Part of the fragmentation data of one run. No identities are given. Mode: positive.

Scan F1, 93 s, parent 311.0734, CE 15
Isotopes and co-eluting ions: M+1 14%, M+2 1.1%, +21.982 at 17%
```
209.872 <100>
136.076 <74>
181.075 <60>
248.997 <51>
137.059 <47>
256.844 <45>
138.093 <44>
127.976 <42>
250.897 <41>
208.858 <40>
211.062 <40>
157.072 <39>
153.009 <38>
164.070 <38>
124.007 <34>
227.885 <32>
163.038 <31>
154.044 <29>
185.081 <29>
200.850 <29>
231.116 <29>
165.980 <28>
```

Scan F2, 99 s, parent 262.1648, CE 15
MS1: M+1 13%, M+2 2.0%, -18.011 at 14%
```
262.166 <100>
144.102 <95>
219.752 <72>
258.233 <51>
140.038 <38>
172.996 <35>
185.206 <34>
112.013 <33>
174.012 <33>
206.959 <30>
112.989 <29>
258.039 <29>
107.050 <28>
145.049 <28>
191.079 <27>
129.865 <25>
148.989 <25>
206.972 <23>
259.108 <22>
125.982 <21>
142.090 <21>
160.080 <21>
```

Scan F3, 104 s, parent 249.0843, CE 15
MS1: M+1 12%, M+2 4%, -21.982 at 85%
```
136.034 <100>
188.058 <83>
133.075 <74>
219.125 <71>
160.075 <65>
134.094 <65>
112.008 <63>
132.046 <62>
136.077 <58>
206.080 <56>
110.061 <55>
157.087 <55>
222.081 <55>
219.012 <53>
240.032 <53>
122.063 <53>
234.112 <52>
135.066 <48>
178.134 <48>
210.027 <48>
110.072 <47>
135.093 <47>
```

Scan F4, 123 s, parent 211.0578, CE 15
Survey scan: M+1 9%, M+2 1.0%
```
211.058 <100>
128.061 <72>
192.103 <44>
106.066 <43>
131.101 <40>
135.092 <38>
153.998 <33>
101.111 <30>
147.092 <30>
165.094 <30>
124.846 <29>
148.962 <29>
159.090 <28>
181.154 <28>
166.037 <27>
154.064 <26>
104.952 <26>
149.099 <26>
109.883 <25>
142.962 <25>
146.059 <24>
174.081 <24>
```

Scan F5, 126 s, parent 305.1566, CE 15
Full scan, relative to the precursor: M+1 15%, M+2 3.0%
```
175.125 <100>
146.062 <66>
120.081 <64>
258.115 <60>
268.068 <59>
245.103 <57>
189.022 <56>
176.081 <55>
131.060 <51>
130.067 <51>
132.082 <49>
153.005 <48>
118.044 <45>
189.996 <44>
227.031 <43>
174.101 <42>
102.037 <41>
162.056 <41>
188.069 <40>
292.073 <38>
117.070 <38>
194.974 <37>
```

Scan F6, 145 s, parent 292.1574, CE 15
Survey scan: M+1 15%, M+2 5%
```
292.157 <100>
144.079 <26>
183.066 <26>
117.072 <23>
132.084 <23>
146.061 <23>
218.818 <21>
186.027 <20>
167.010 <20>
246.108 <20>
176.962 <19>
276.107 <18>
231.111 <17>
124.007 <17>
155.997 <17>
163.098 <17>
130.088 <16>
194.975 <16>
263.051 <16>
174.974 <16>
152.060 <15>
172.036 <15>
```

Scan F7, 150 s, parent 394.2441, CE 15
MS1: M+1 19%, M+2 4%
```
219.063 <100>
259.082 <42>
188.088 <35>
221.080 <29>
214.062 <21>
177.056 <20>
319.366 <19>
218.119 <19>
174.095 <18>
176.105 <14>
293.027 <14>
369.867 <14>
221.075 <13>
218.085 <13>
158.074 <13>
214.123 <12>
235.157 <12>
220.097 <12>
144.043 <12>
178.993 <12>
259.089 <11>
186.054 <11>
```

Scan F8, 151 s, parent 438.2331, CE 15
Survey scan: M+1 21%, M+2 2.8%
```
137.060 <100>
262.124 <32>
322.764 <30>
160.117 <30>
264.075 <29>
265.129 <24>
264.096 <23>
263.000 <22>
183.037 <20>
206.027 <20>
231.123 <20>
191.970 <20>
172.008 <19>
188.112 <19>
261.078 <18>
265.079 <18>
167.005 <18>
176.071 <17>
245.083 <17>
263.092 <17>
144.045 <16>
175.980 <16>
```

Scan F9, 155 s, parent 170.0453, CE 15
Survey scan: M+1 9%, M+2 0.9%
```
170.048 <100>
118.068 <70>
115.053 <66>
111.079 <64>
127.056 <64>
106.067 <59>
128.064 <59>
156.093 <46>
143.084 <45>
144.084 <45>
151.053 <45>
126.102 <43>
146.073 <41>
146.060 <39>
117.059 <34>
126.969 <34>
144.100 <34>
116.059 <32>
132.072 <29>
101.041 <27>
143.057 <25>
```

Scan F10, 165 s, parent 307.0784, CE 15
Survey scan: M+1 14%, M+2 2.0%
```
147.984 <100>
163.007 <93>
147.013 <34>
226.970 <19>
164.010 <13>
165.993 <10>
246.117 <6>
181.017 <6>
166.085 <5>
148.990 <5>
138.063 <4>
254.087 <4>
148.014 <4>
151.949 <3>
235.099 <3>
111.945 <3>
164.083 <3>
227.091 <3>
229.204 <3>
105.062 <3>
107.086 <2>
148.039 <2>
```

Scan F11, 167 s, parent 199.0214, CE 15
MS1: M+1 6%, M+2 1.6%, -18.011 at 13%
```
153.070 <100>
157.068 <83>
128.062 <75>
175.059 <53>
145.065 <47>
122.035 <43>
142.064 <43>
115.053 <41>
160.090 <36>
150.037 <35>
156.898 <34>
155.099 <31>
125.015 <30>
140.060 <30>
129.044 <30>
174.095 <29>
152.062 <27>
173.059 <25>
106.992 <25>
120.056 <24>
147.054 <24>
188.080 <24>
```

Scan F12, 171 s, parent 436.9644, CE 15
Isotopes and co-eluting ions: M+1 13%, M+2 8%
```
166.054 <100>
263.095 <66>
210.043 <58>
263.087 <47>
243.089 <36>
262.115 <35>
244.093 <31>
261.075 <29>
261.112 <28>
143.050 <22>
215.106 <22>
370.117 <21>
241.988 <21>
262.019 <21>
148.078 <20>
232.985 <20>
378.166 <20>
111.959 <18>
145.087 <17>
163.009 <17>
392.125 <17>
188.012 <16>
```

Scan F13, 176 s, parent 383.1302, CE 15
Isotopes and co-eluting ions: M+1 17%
```
141.018 <100>
172.081 <98>
223.063 <98>
150.981 <92>
133.102 <90>
180.044 <90>
209.116 <90>
165.099 <88>
251.101 <81>
292.096 <76>
145.066 <75>
213.091 <73>
239.059 <71>
325.119 <69>
238.082 <61>
181.052 <58>
207.098 <58>
149.096 <53>
155.976 <53>
252.112 <53>
161.057 <51>
165.057 <51>
```

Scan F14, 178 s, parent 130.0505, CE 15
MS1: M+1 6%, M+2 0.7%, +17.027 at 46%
```
104.024 <100>
```

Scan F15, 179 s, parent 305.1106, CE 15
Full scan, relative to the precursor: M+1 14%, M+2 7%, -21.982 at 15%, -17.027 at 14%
```
180.071 <100>
191.961 <51>
269.127 <42>
132.046 <40>
106.035 <40>
147.982 <38>
199.086 <38>
123.045 <37>
225.052 <34>
198.078 <34>
270.101 <34>
148.989 <34>
245.891 <31>
147.014 <30>
181.076 <30>
172.989 <29>
174.025 <29>
247.053 <29>
207.876 <29>
165.021 <28>
138.986 <26>
244.096 <25>
```

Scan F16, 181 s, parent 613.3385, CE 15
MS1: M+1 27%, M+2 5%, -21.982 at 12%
```
613.338 <100>
```

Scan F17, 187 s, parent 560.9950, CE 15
```
367.127 <100>
240.006 <95>
345.201 <60>
341.044 <57>
377.115 <55>
523.225 <51>
504.153 <49>
291.129 <48>
231.103 <47>
240.010 <46>
386.189 <46>
385.117 <44>
239.056 <44>
353.147 <44>
184.098 <43>
522.193 <43>
255.032 <41>
270.053 <41>
503.107 <41>
115.957 <41>
239.264 <38>
385.129 <38>
```

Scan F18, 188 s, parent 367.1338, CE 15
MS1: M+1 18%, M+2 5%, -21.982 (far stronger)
```
367.130 <100>
367.137 <76>
187.011 <66>
191.101 <51>
249.069 <51>
306.136 <45>
349.127 <42>
133.101 <42>
141.018 <42>
181.946 <42>
224.049 <42>
129.070 <41>
272.028 <41>
145.067 <38>
166.913 <38>
183.104 <38>
179.038 <34>
193.086 <34>
211.009 <34>
226.044 <34>
264.054 <33>
330.122 <33>
```

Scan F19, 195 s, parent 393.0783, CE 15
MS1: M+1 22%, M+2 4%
```
120.080 <100>
168.031 <75>
125.101 <72>
221.080 <69>
231.003 <65>
219.037 <64>
200.074 <53>
161.985 <52>
221.012 <52>
355.012 <52>
203.000 <51>
174.012 <49>
285.183 <48>
165.105 <46>
207.980 <46>
284.943 <45>
272.850 <43>
293.174 <43>
198.995 <42>
389.278 <42>
375.154 <41>
136.072 <40>
```

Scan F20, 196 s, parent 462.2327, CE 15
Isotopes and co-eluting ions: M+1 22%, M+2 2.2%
```
462.233 <100>
287.054 <17>
227.127 <10>
287.136 <8>
289.105 <8>
158.974 <8>
160.082 <7>
241.834 <7>
272.082 <7>
141.018 <6>
152.069 <6>
240.055 <6>
270.111 <6>
370.050 <6>
172.987 <6>
269.102 <6>
195.245 <6>
125.064 <6>
269.113 <6>
250.049 <5>
144.103 <5>
213.995 <5>
```

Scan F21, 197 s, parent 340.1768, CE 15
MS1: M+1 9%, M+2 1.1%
```
340.178 <100>
238.210 <35>
291.034 <34>
165.091 <33>
216.035 <32>
161.996 <31>
206.971 <27>
223.008 <26>
201.953 <24>
230.113 <23>
313.163 <23>
173.980 <22>
314.878 <22>
167.120 <21>
214.979 <21>
243.931 <20>
279.062 <20>
285.091 <20>
131.084 <19>
197.128 <19>
198.023 <19>
150.917 <19>
```

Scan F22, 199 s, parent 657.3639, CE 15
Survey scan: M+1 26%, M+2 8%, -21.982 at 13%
```
657.364 <100>
627.587 <2>
320.743 <2>
211.043 <2>
626.957 <2>
418.971 <2>
494.400 <2>
432.173 <2>
359.921 <2>
266.780 <2>
111.859 <1>
585.521 <1>
249.044 <1>
229.027 <1>
294.938 <1>
530.765 <1>
207.071 <1>
398.080 <1>
235.054 <1>
407.200 <1>
337.088 <1>
369.041 <1>
```

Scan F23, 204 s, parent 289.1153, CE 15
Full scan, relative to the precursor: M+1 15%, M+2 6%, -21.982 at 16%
```
289.115 <100>
220.094 <69>
128.061 <68>
157.065 <64>
129.998 <59>
170.060 <58>
262.107 <58>
201.100 <57>
161.134 <54>
189.973 <50>
139.037 <47>
198.779 <43>
119.897 <43>
182.075 <41>
203.058 <39>
132.012 <38>
273.718 <37>
235.973 <35>
281.224 <34>
147.120 <33>
214.070 <33>
133.103 <31>
```

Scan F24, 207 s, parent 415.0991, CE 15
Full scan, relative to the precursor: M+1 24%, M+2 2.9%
```
242.117 <100>
120.974 <87>
415.100 <65>
133.099 <61>
321.177 <58>
293.826 <54>
121.074 <51>
150.916 <46>
223.875 <44>
126.946 <43>
128.063 <43>
206.009 <43>
320.315 <42>
358.093 <42>
151.110 <41>
196.074 <41>
225.043 <41>
245.996 <40>
162.986 <37>
132.906 <36>
241.104 <36>
148.116 <35>
```

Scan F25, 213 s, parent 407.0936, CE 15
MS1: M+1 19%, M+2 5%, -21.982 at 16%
```
231.102 <100>
231.076 <47>
233.118 <41>
183.078 <37>
127.996 <33>
213.090 <32>
125.024 <31>
232.101 <29>
148.992 <29>
232.133 <29>
110.979 <28>
128.007 <28>
348.785 <28>
126.972 <26>
149.104 <25>
279.055 <25>
259.020 <24>
176.000 <24>
176.072 <24>
191.068 <24>
184.005 <23>
130.052 <22>
```

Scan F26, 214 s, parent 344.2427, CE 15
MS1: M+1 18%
```
344.242 <100>
186.993 <18>
147.117 <18>
151.078 <15>
202.017 <13>
217.253 <12>
236.276 <11>
147.122 <11>
123.117 <10>
137.134 <10>
109.065 <9>
259.069 <9>
107.087 <8>
114.088 <8>
267.158 <8>
174.003 <8>
144.101 <8>
119.088 <8>
146.060 <8>
171.081 <7>
138.079 <7>
306.343 <7>
```

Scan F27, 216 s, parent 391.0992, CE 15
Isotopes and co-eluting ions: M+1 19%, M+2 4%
```
235.109 <100>
370.173 <95>
120.079 <85>
170.056 <85>
121.067 <70>
206.975 <47>
233.068 <47>
183.943 <46>
208.093 <46>
120.084 <46>
204.981 <45>
218.085 <40>
114.944 <39>
202.015 <39>
219.064 <37>
270.053 <33>
115.056 <32>
203.067 <32>
311.005 <32>
216.073 <32>
189.046 <32>
310.986 <32>
```

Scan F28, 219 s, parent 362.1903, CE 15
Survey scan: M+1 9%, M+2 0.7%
```
128.893 <100>
156.093 <96>
148.077 <92>
239.045 <86>
141.105 <84>
133.984 <82>
302.184 <80>
264.982 <76>
173.102 <76>
261.075 <73>
229.133 <67>
159.077 <65>
193.932 <63>
362.192 <63>
180.104 <61>
271.074 <59>
168.027 <55>
233.955 <53>
252.817 <53>
228.046 <51>
244.954 <51>
265.098 <51>
```

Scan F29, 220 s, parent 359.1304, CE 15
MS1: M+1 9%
```
212.068 <100>
185.072 <92>
131.085 <78>
156.076 <78>
175.044 <75>
183.097 <68>
279.999 <66>
191.985 <61>
168.142 <59>
229.016 <58>
236.954 <58>
299.813 <56>
234.966 <54>
225.079 <53>
267.123 <53>
119.052 <51>
128.829 <51>
243.085 <51>
254.123 <51>
321.796 <51>
200.071 <46>
202.096 <46>
```

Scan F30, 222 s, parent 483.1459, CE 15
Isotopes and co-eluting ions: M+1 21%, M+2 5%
```
307.116 <100>
308.119 <15>
483.147 <4>
309.123 <3>
```

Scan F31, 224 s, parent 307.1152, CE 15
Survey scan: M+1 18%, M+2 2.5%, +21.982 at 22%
```
209.874 <100>
227.883 <34>
250.899 <32>
207.879 <14>
220.980 <10>
174.024 <10>
245.895 <9>
210.885 <8>
166.084 <8>
201.024 <8>
198.039 <7>
115.054 <7>
191.037 <6>
251.897 <6>
210.870 <5>
113.964 <5>
136.994 <5>
291.069 <5>
138.088 <5>
162.094 <5>
226.080 <5>
283.139 <5>
```

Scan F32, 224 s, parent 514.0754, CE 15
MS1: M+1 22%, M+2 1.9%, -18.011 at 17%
```
511.463 <100>
339.180 <91>
252.011 <71>
293.066 <57>
339.122 <54>
221.007 <51>
332.073 <46>
338.133 <40>
162.070 <40>
275.031 <39>
322.054 <39>
115.965 <38>
250.995 <37>
204.996 <36>
323.929 <36>
399.958 <36>
283.052 <35>
346.050 <35>
381.902 <34>
193.971 <33>
219.013 <33>
240.086 <32>
```

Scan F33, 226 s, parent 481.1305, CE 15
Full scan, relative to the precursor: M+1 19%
```
305.098 <100>
307.115 <22>
306.103 <8>
287.088 <5>
260.048 <4>
263.058 <4>
191.982 <3>
306.095 <3>
232.018 <3>
338.015 <3>
419.516 <2>
481.133 <2>
397.760 <2>
280.016 <2>
440.190 <2>
478.927 <2>
328.057 <2>
357.791 <2>
308.118 <2>
243.933 <2>
235.098 <2>
171.011 <2>
```

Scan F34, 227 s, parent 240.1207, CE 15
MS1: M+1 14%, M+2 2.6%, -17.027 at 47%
```
167.920 <100>
137.076 <52>
155.088 <43>
198.020 <40>
103.057 <33>
170.059 <33>
180.894 <32>
183.170 <32>
133.911 <30>
153.066 <30>
167.075 <30>
129.059 <29>
157.948 <27>
157.100 <25>
157.983 <25>
184.056 <24>
224.835 <24>
194.989 <23>
167.082 <22>
139.959 <22>
176.908 <21>
193.137 <20>
```

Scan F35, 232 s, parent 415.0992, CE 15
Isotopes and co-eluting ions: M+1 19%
```
198.000 <100>
215.003 <45>
227.040 <35>
173.978 <30>
335.990 <25>
227.035 <24>
398.683 <22>
108.083 <21>
306.994 <21>
136.075 <21>
334.991 <21>
292.165 <19>
211.064 <17>
187.004 <17>
359.836 <16>
373.104 <16>
137.006 <15>
265.124 <15>
209.030 <14>
241.177 <14>
239.149 <13>
243.063 <13>
```

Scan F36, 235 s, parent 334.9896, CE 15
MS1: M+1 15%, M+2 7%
```
211.028 <100>
118.044 <94>
133.982 <88>
209.044 <84>
152.912 <67>
280.272 <63>
211.096 <61>
133.052 <59>
109.981 <57>
150.015 <57>
257.048 <57>
160.023 <53>
208.024 <53>
219.095 <53>
221.080 <53>
288.947 <53>
199.017 <53>
118.080 <51>
130.909 <49>
128.063 <48>
232.099 <47>
268.307 <47>
```

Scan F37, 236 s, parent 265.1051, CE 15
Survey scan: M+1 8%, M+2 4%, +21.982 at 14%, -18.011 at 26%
```
132.904 <100>
196.913 <70>
111.913 <61>
140.109 <59>
168.084 <57>
107.086 <53>
151.922 <50>
193.977 <49>
134.991 <47>
232.044 <46>
163.124 <45>
181.074 <45>
235.112 <45>
247.099 <43>
161.059 <42>
205.062 <42>
154.911 <39>
159.048 <39>
178.086 <39>
191.039 <39>
191.063 <39>
183.866 <38>
```

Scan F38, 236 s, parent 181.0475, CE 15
```
100.957 <100>
123.115 <83>
120.079 <49>
144.067 <32>
152.066 <30>
```

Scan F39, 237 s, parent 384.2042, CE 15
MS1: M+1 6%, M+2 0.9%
```
384.203 <100>
272.819 <20>
171.153 <17>
280.906 <15>
202.088 <15>
209.118 <15>
254.052 <14>
248.975 <14>
319.957 <13>
250.036 <12>
298.875 <12>
158.877 <12>
331.780 <12>
165.069 <12>
206.933 <12>
366.153 <12>
306.107 <11>
133.032 <11>
240.959 <11>
356.174 <11>
135.951 <11>
155.066 <10>
```

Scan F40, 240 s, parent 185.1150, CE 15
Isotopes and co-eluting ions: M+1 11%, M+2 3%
```
141.070 <100>
126.045 <89>
115.055 <77>
172.085 <73>
142.073 <53>
125.937 <50>
144.099 <50>
```

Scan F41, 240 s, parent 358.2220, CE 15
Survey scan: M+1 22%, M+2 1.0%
```
229.905 <100>
213.104 <96>
123.118 <85>
147.982 <83>
245.131 <80>
105.035 <78>
239.836 <76>
119.085 <74>
242.112 <74>
194.084 <70>
133.106 <69>
160.990 <68>
273.119 <61>
254.105 <59>
167.013 <57>
134.101 <56>
247.959 <56>
229.861 <54>
278.935 <54>
194.117 <52>
105.070 <48>
129.971 <48>
```

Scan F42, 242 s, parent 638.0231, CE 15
```
543.324 <100>
214.082 <98>
141.103 <73>
486.301 <59>
145.061 <55>
613.870 <52>
313.151 <52>
632.020 <46>
285.156 <45>
232.095 <45>
469.274 <43>
159.114 <40>
544.328 <38>
175.120 <35>
613.367 <33>
133.063 <32>
117.068 <31>
632.351 <31>
584.336 <27>
117.064 <26>
570.360 <26>
268.128 <25>
```

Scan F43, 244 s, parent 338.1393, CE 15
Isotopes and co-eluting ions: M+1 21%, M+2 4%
```
193.016 <100>
295.163 <97>
109.983 <95>
171.011 <72>
323.092 <72>
196.005 <69>
133.068 <66>
269.072 <63>
222.098 <62>
148.990 <57>
271.100 <54>
177.026 <54>
280.147 <51>
275.109 <49>
121.092 <48>
169.018 <46>
217.145 <46>
297.096 <46>
133.984 <46>
168.927 <46>
144.094 <43>
196.043 <43>
```

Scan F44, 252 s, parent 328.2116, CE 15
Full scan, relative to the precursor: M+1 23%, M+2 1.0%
```
209.873 <100>
227.883 <31>
211.871 <15>
210.879 <14>
229.882 <9>
309.994 <9>
148.076 <8>
153.023 <8>
212.046 <8>
105.035 <7>
209.051 <7>
228.887 <7>
288.113 <7>
296.144 <7>
328.208 <7>
109.984 <7>
302.081 <7>
246.992 <6>
149.096 <6>
159.012 <5>
284.905 <5>
110.973 <5>
```

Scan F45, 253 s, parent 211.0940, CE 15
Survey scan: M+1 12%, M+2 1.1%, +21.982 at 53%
```
196.083 <100>
129.890 <95>
154.079 <80>
180.087 <70>
187.075 <66>
128.950 <64>
209.050 <54>
115.054 <53>
155.086 <50>
113.963 <47>
155.079 <45>
154.046 <41>
124.007 <35>
136.006 <35>
135.082 <34>
141.072 <33>
149.906 <32>
196.078 <32>
198.070 <29>
115.058 <21>
```

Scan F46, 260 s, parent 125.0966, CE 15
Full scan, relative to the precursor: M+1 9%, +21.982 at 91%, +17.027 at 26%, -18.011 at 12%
```
110.972 <100>
```

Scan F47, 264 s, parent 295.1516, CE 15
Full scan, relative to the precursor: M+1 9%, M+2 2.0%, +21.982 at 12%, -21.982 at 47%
```
189.059 <100>
183.115 <87>
115.055 <73>
169.065 <69>
108.043 <67>
173.059 <67>
221.098 <67>
126.945 <63>
122.003 <58>
239.956 <58>
143.085 <57>
165.025 <57>
220.873 <55>
201.091 <54>
203.001 <54>
162.064 <52>
174.101 <52>
181.094 <52>
181.103 <52>
167.084 <48>
197.028 <46>
236.197 <46>
```

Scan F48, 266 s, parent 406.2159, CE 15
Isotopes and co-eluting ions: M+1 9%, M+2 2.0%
```
406.216 <100>
233.150 <33>
122.946 <10>
212.113 <10>
364.425 <10>
306.868 <9>
325.162 <9>
233.113 <9>
236.982 <8>
345.011 <8>
286.911 <8>
319.373 <8>
328.860 <8>
291.006 <8>
209.097 <8>
298.797 <8>
212.122 <8>
216.863 <8>
234.042 <8>
145.033 <7>
337.304 <7>
225.126 <7>
```

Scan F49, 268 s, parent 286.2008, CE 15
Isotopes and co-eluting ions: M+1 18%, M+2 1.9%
```
209.872 <100>
227.884 <55>
121.068 <54>
181.056 <47>
128.063 <46>
189.125 <43>
241.189 <40>
245.052 <39>
224.106 <38>
168.095 <36>
229.870 <36>
245.015 <35>
137.008 <31>
270.872 <31>
129.071 <29>
211.115 <28>
196.975 <27>
210.877 <27>
160.997 <26>
133.077 <25>
227.124 <25>
130.064 <24>
```

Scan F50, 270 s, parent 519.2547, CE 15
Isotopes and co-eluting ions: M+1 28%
```
519.255 <100>
357.201 <9>
113.104 <4>
185.043 <3>
422.084 <3>
269.077 <3>
286.080 <3>
344.116 <3>
131.085 <3>
190.993 <2>
324.881 <2>
235.993 <2>
348.053 <2>
307.026 <2>
468.844 <2>
492.185 <2>
322.759 <2>
326.104 <2>
321.134 <2>
398.144 <2>
149.013 <2>
277.094 <2>
```

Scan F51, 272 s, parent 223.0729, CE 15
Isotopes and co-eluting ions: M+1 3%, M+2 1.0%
```
149.908 <100>
119.083 <61>
137.059 <46>
111.081 <42>
165.073 <42>
121.915 <38>
125.097 <36>
154.079 <36>
152.903 <34>
177.020 <30>
190.930 <28>
166.067 <26>
126.987 <26>
133.908 <25>
110.978 <24>
147.079 <24>
153.912 <24>
130.077 <24>
151.921 <22>
171.082 <22>
119.017 <21>
122.949 <20>
```

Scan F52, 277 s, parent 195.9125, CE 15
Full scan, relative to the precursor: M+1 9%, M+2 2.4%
```
140.047 <100>
170.096 <95>
127.060 <85>
122.036 <75>
115.967 <65>
139.024 <65>
138.963 <58>
120.950 <55>
107.954 <38>
152.061 <38>
```

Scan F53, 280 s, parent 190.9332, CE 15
```
115.057 <100>
152.061 <88>
133.068 <49>
123.080 <42>
151.059 <40>
161.061 <40>
114.957 <30>
107.050 <22>
155.085 <22>
133.976 <21>
131.085 <20>
117.071 <19>
178.076 <19>
128.056 <18>
150.918 <18>
165.070 <17>
```

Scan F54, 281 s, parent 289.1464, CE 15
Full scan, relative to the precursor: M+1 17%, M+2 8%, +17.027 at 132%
```
115.055 <100>
249.085 <75>
122.057 <64>
273.106 <64>
209.091 <61>
165.068 <55>
119.089 <54>
213.861 <54>
185.063 <50>
244.113 <50>
193.022 <48>
112.034 <46>
229.127 <46>
271.097 <46>
185.944 <46>
120.091 <43>
212.868 <43>
226.169 <43>
204.839 <41>
208.099 <41>
252.047 <41>
219.896 <41>
```

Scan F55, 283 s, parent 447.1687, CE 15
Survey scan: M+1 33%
```
117.072 <100>
329.205 <86>
377.002 <82>
252.947 <81>
143.081 <71>
274.081 <68>
230.117 <65>
148.002 <63>
242.014 <63>
209.090 <61>
261.322 <59>
263.953 <59>
433.207 <58>
238.137 <56>
267.835 <53>
239.143 <48>
310.073 <48>
313.784 <48>
429.158 <48>
327.809 <46>
134.039 <45>
190.993 <45>
```

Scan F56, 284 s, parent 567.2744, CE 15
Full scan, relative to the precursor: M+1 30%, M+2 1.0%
```
391.244 <100>
567.274 <20>
392.247 <16>
294.960 <12>
225.078 <7>
181.015 <7>
395.109 <6>
235.969 <6>
374.126 <6>
374.101 <5>
305.899 <5>
330.019 <5>
509.258 <5>
393.255 <5>
157.097 <5>
134.096 <4>
373.226 <4>
552.270 <4>
395.096 <4>
173.095 <4>
308.098 <4>
394.327 <4>
```

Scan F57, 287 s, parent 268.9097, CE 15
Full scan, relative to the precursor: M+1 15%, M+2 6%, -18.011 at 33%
```
132.907 <100>
189.162 <72>
116.049 <67>
128.061 <61>
250.253 <60>
136.051 <53>
151.977 <52>
160.112 <51>
207.092 <47>
229.085 <45>
178.892 <44>
186.943 <42>
146.150 <39>
159.080 <39>
184.878 <39>
255.744 <39>
210.236 <37>
220.265 <37>
226.748 <37>
158.073 <36>
230.114 <36>
150.906 <36>
```

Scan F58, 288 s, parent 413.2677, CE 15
```
413.265 <100>
181.009 <88>
237.111 <88>
212.116 <72>
246.972 <56>
183.111 <53>
355.151 <45>
228.851 <44>
194.117 <43>
199.980 <43>
237.106 <42>
195.115 <42>
238.055 <40>
293.107 <40>
152.060 <38>
280.955 <38>
285.152 <38>
362.924 <38>
301.146 <35>
355.765 <35>
187.022 <34>
170.065 <34>
```

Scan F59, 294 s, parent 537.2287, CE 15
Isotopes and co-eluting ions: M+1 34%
```
361.199 <100>
343.188 <32>
362.201 <24>
361.191 <20>
346.395 <10>
363.203 <8>
438.740 <7>
515.891 <7>
373.077 <7>
429.928 <7>
420.705 <6>
503.762 <6>
364.128 <6>
326.760 <6>
416.679 <5>
485.535 <5>
363.127 <5>
142.967 <5>
322.054 <5>
507.251 <5>
289.878 <5>
315.785 <5>
```

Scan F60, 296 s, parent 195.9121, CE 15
```
133.101 <100>
152.058 <97>
138.968 <87>
140.047 <87>
150.092 <85>
185.119 <82>
115.055 <64>
159.098 <64>
120.951 <62>
132.902 <59>
154.078 <54>
160.988 <54>
166.067 <49>
113.966 <43>
176.903 <41>
139.040 <40>
188.145 <38>
```

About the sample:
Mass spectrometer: Waters SYNAPT G2-S
